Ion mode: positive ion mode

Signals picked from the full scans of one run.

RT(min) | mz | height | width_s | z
0.05 | 279.910 | 4.0e3 | 16 | -
0.09 | 218.151 | 1.4e4 | 3 | -
0.09 | 220.169 | 3.9e3 | 2 | -
0.09 | 282.910 | 3.3e3 | 2 | -
0.12 | 260.928 | 2.7e3 | 5 | -
0.12 | 230.893 | 3.6e3 | 2 | -
0.13 | 220.166 | 3.9e3 | 4 | -
0.13 | 307.907 | 2.9e3 | 6 | -
0.13 | 258.982 | 2.7e3 | 3 | -
0.13 | 271.920 | 4.3e3 | 3 | -
0.13 | 237.077 | 3.6e3 | 2 | -
0.14 | 231.907 | 4.6e3 | 2 | -
0.15 | 275.990 | 3.7e3 | 6 | -
0.15 | 242.002 | 3.5e3 | 2 | -
0.15 | 239.966 | 4.7e3 | 4 | -
0.16 | 282.907 | 3.4e3 | 1 | -
0.17 | 291.964 | 4.4e3 | 2 | -
0.17 | 338.951 | 4.0e3 | 12 | -
0.18 | 255.000 | 5.1e3 | 8 | -
0.18 | 232.930 | 7.9e3 | 11 | -
0.18 | 271.916 | 4.4e3 | 5 | -
0.18 | 278.939 | 2.6e3 | 14 | -
0.20 | 258.979 | 2.9e3 | 4 | -
0.21 | 184.004 | 4.1e3 | 16 | -
0.22 | 231.910 | 4.7e3 | 8 | -
0.23 | 291.968 | 4.3e3 | 5 | -
0.23 | 275.990 | 3.7e3 | 2 | -
0.24 | 216.086 | 3.4e3 | 3 | -
0.25 | 218.151 | 1.3e4 | 7 | -
0.25 | 255.003 | 5.1e3 | 7 | -
0.26 | 98.961 | 6.1e3 | 2 | -
0.26 | 271.916 | 5.6e3 | 3 | -
0.26 | 156.990 | 4.4e3 | 1 | -
0.27 | 271.920 | 5.7e3 | 4 | -
0.27 | 297.118 | 1.3e4 | 2 | -
0.27 | 259.143 | 8.0e3 | 2 | -
0.27 | 301.115 | 6.0e3 | 1 | -
0.27 | 303.112 | 5.0e3 | 2 | -
0.27 | 322.140 | 4.5e3 | 2 | -
0.27 | 299.115 | 3.1e3 | 2 | -
0.28 | 305.149 | 1.0e4 | 2 | 1
0.29 | 129.138 | 1.4e4 | 3 | -
0.29 | 265.146 | 7.2e3 | 2 | -
0.29 | 291.964 | 4.1e3 | 2 | -
0.29 | 220.169 | 2.7e3 | 4 | -
0.29 | 112.112 | 9.8e3 | 3 | 1
0.29 | 146.166 | 4.9e3 | 3 | -
0.30 | 215.224 | 1.3e4 | 2 | 1
0.30 | 274.968 | 9.3e3 | 16 | -
0.30 | 239.969 | 1.2e4 | 2 | -
0.30 | 258.982 | 7.3e3 | 2 | -
0.30 | 275.990 | 6.8e3 | 3 | -
0.30 | 293.123 | 2.6e3 | 3 | -
0.31 | 169.046 | 2.1e4 | 2 | -
0.31 | 301.039 | 2.0e4 | 1 | -
0.31 | 146.031 | 1.4e4 | 2 | -
0.31 | 223.990 | 1.0e4 | 2 | -
0.31 | 198.941 | 9.3e3 | 2 | -
0.31 | 82.014 | 8.7e3 | 2 | -
0.31 | 275.987 | 8.0e3 | 3 | -
0.31 | 100.548 | 6.6e3 | 2 | -
0.31 | 262.010 | 6.6e3 | 3 | -
0.31 | 302.039 | 5.9e3 | 1 | -
0.31 | 95.058 | 5.9e3 | 1 | -
0.31 | 186.037 | 5.1e3 | 2 | -
0.31 | 341.103 | 4.7e3 | 2 | -
0.31 | 216.953 | 4.3e3 | 2 | -
0.31 | 168.566 | 3.4e3 | 2 | -
0.31 | 168.026 | 3.2e3 | 2 | -
0.31 | 323.094 | 3.0e3 | 2 | -
0.31 | 171.044 | 2.9e3 | 1 | -
0.31 | 177.574 | 2.8e3 | 2 | -
0.31 | 151.036 | 1.3e4 | 2 | 1
0.31 | 325.164 | 8.9e3 | 1 | -
0.32 | 147.113 | 1.8e4 | 1 | -
0.32 | 218.151 | 9.5e3 | 3 | -
0.32 | 237.074 | 7.2e3 | 2 | -
0.32 | 84.080 | 5.2e3 | 1 | -
0.32 | 440.872 | 1.6e4 | 1 | -
0.32 | 327.056 | 1.2e4 | 1 | -
0.32 | 424.898 | 9.6e3 | 1 | -
0.32 | 508.862 | 9.0e3 | 2 | -
0.32 | 420.974 | 5.9e3 | 1 | -
0.32 | 372.883 | 5.0e3 | 1 | -
0.32 | 356.908 | 4.2e3 | 2 | -
0.32 | 492.888 | 3.8e3 | 1 | -
0.32 | 780.820 | 3.5e3 | 2 | -
0.32 | 628.863 | 3.5e3 | 1 | -
0.32 | 139.915 | 2.7e3 | 2 | -
0.33 | 336.845 | 1.9e4 | 2 | -
0.33 | 456.849 | 1.3e4 | 1 | -
0.33 | 650.856 | 1.2e4 | 2 | -
0.33 | 430.918 | 1.1e4 | 2 | -
0.33 | 718.846 | 1.0e4 | 2 | -
0.33 | 362.930 | 9.1e3 | 2 | -
0.33 | 546.993 | 8.8e3 | 1 | -
0.33 | 494.982 | 7.9e3 | 1 | -
0.33 | 592.824 | 7.4e3 | 1 | -
0.33 | 472.824 | 7.2e3 | 2 | -
0.33 | 644.838 | 6.9e3 | 2 | 1
0.33 | 322.870 | 6.7e3 | 1 | -
0.33 | 540.813 | 6.7e3 | 2 | -
0.33 | 576.851 | 6.7e3 | 1 | -
0.33 | 728.799 | 6.6e3 | 1 | -
0.33 | 200.043 | 6.2e3 | 3 | -
0.33 | 608.802 | 6.0e3 | 2 | -
0.33 | 786.835 | 5.5e3 | 1 | -
0.33 | 744.778 | 5.1e3 | 2 | -
0.33 | 712.826 | 4.3e3 | 1 | -
0.33 | 812.765 | 4.2e3 | 1 | -
0.33 | 388.860 | 4.1e3 | 1 | -
0.33 | 90.977 | 3.9e3 | 2 | -
0.33 | 361.002 | 3.8e3 | 1 | -
0.33 | 646.932 | 3.8e3 | 2 | -
0.33 | 854.825 | 3.6e3 | 2 | -
0.33 | 411.862 | 3.2e3 | 2 | -
0.33 | 351.994 | 3.1e3 | 1 | -
0.33 | 692.759 | 3.1e3 | 1 | -
0.33 | 178.059 | 2.6e3 | 3 | -
0.33 | 580.944 | 2.5e3 | 1 | -
0.33 | 496.814 | 2.2e4 | 1 | -
0.33 | 782.742 | 2.2e4 | 1 | -
0.33 | 902.746 | 2.1e4 | 1 | -
0.33 | 714.754 | 1.9e4 | 1 | -
0.33 | 918.717 | 1.8e4 | 1 | -
0.33 | 646.764 | 1.8e4 | 1 | -
0.33 | 582.869 | 1.8e4 | 2 | -
0.33 | 106.950 | 1.8e4 | 1 | -
0.33 | 886.771 | 1.7e4 | 1 | 1
0.33 | 412.850 | 1.7e4 | 1 | -
0.33 | 124.923 | 1.7e4 | 1 | -
0.33 | 802.809 | 1.5e4 | 1 | -
0.33 | 216.017 | 1.4e4 | 2 | -
0.33 | 548.829 | 1.3e4 | 1 | -
0.33 | 578.775 | 1.2e4 | 1 | -
0.33 | 970.734 | 1.2e4 | 1 | -
0.33 | 358.836 | 1.1e4 | 1 | -
0.33 | 564.801 | 1.1e4 | 1 | -
0.33 | 632.790 | 1.1e4 | 1 | -
0.33 | 616.817 | 1.1e4 | 1 | -
0.33 | 192.912 | 1.0e4 | 1 | -
0.33 | 768.768 | 1.0e4 | 1 | -
0.33 | 866.702 | 1.0e4 | 1 | -
0.33 | 684.802 | 9.3e3 | 1 | -
0.33 | 428.824 | 9.1e3 | 1 | -
0.33 | 700.780 | 9.0e3 | 1 | -
0.33 | 310.915 | 8.1e3 | 2 | -
0.33 | 798.718 | 7.9e3 | 1 | -
0.33 | 292.847 | 6.8e3 | 1 | -
0.33 | 532.855 | 6.8e3 | 1 | -
0.33 | 716.754 | 6.7e3 | 1 | -
0.33 | 374.975 | 6.4e3 | 1 | -
0.33 | 371.037 | 6.0e3 | 1 | -
0.33 | 600.843 | 5.9e3 | 1 | -
0.33 | 904.738 | 5.3e3 | 1 | -
0.33 | 938.787 | 4.4e3 | 1 | -
0.33 | 590.974 | 3.8e3 | 1 | -
0.33 | 760.750 | 2.8e3 | 1 | -
0.34 | 387.009 | 7.6e3 | 1 | -
0.34 | 523.843 | 4.1e3 | 1 | -
0.34 | 223.947 | 1.9e4 | 1 | -
0.34 | 239.921 | 1.8e4 | 1 | -
0.34 | 213.076 | 5.1e3 | 2 | -
0.34 | 197.101 | 4.1e3 | 2 | -
0.34 | 179.092 | 2.7e3 | 2 | -
0.35 | 196.879 | 1.9e4 | 2 | -
0.35 | 180.904 | 1.6e4 | 2 | -
0.35 | 296.068 | 1.2e4 | 1 | -
0.35 | 212.853 | 8.7e3 | 1 | -
0.35 | 164.930 | 7.1e3 | 2 | -
0.35 | 203.932 | 6.3e3 | 1 | -
0.35 | 229.982 | 5.7e3 | 2 | -
0.35 | 280.095 | 4.4e3 | 2 | -
0.35 | 185.960 | 1.8e4 | 2 | -
0.35 | 169.058 | 1.5e4 | 2 | -
0.35 | 156.077 | 1.3e4 | 1 | -
0.35 | 151.048 | 1.2e4 | 1 | -
0.35 | 110.071 | 7.9e3 | 1 | -
0.35 | 353.055 | 7.3e3 | 1 | -
0.35 | 189.136 | 6.8e3 | 1 | -
0.35 | 263.015 | 6.7e3 | 2 | -
0.35 | 433.220 | 5.3e3 | 2 | -
0.35 | 445.091 | 4.2e3 | 2 | -
0.35 | 162.956 | 4.2e3 | 1 | -
0.35 | 365.915 | 3.6e3 | 1 | -
0.35 | 392.954 | 3.6e3 | 1 | -
0.35 | 419.229 | 3.0e3 | 2 | -
0.35 | 262.140 | 2.9e3 | 1 | -
0.36 | 283.020 | 1.7e4 | 2 | -
0.36 | 241.032 | 1.5e4 | 2 | -
0.36 | 147.076 | 1.3e4 | 1 | -
0.36 | 305.920 | 1.2e4 | 1 | -
0.36 | 152.032 | 1.1e4 | 1 | -
0.36 | 258.110 | 1.1e4 | 2 | -
0.36 | 192.025 | 9.1e3 | 2 | -
0.36 | 344.034 | 8.8e3 | 3 | -
0.36 | 298.995 | 6.8e3 | 2 | -
0.36 | 320.977 | 6.6e3 | 2 | -
0.36 | 290.966 | 6.5e3 | 2 | -
0.36 | 290.149 | 6.4e3 | 1 | -
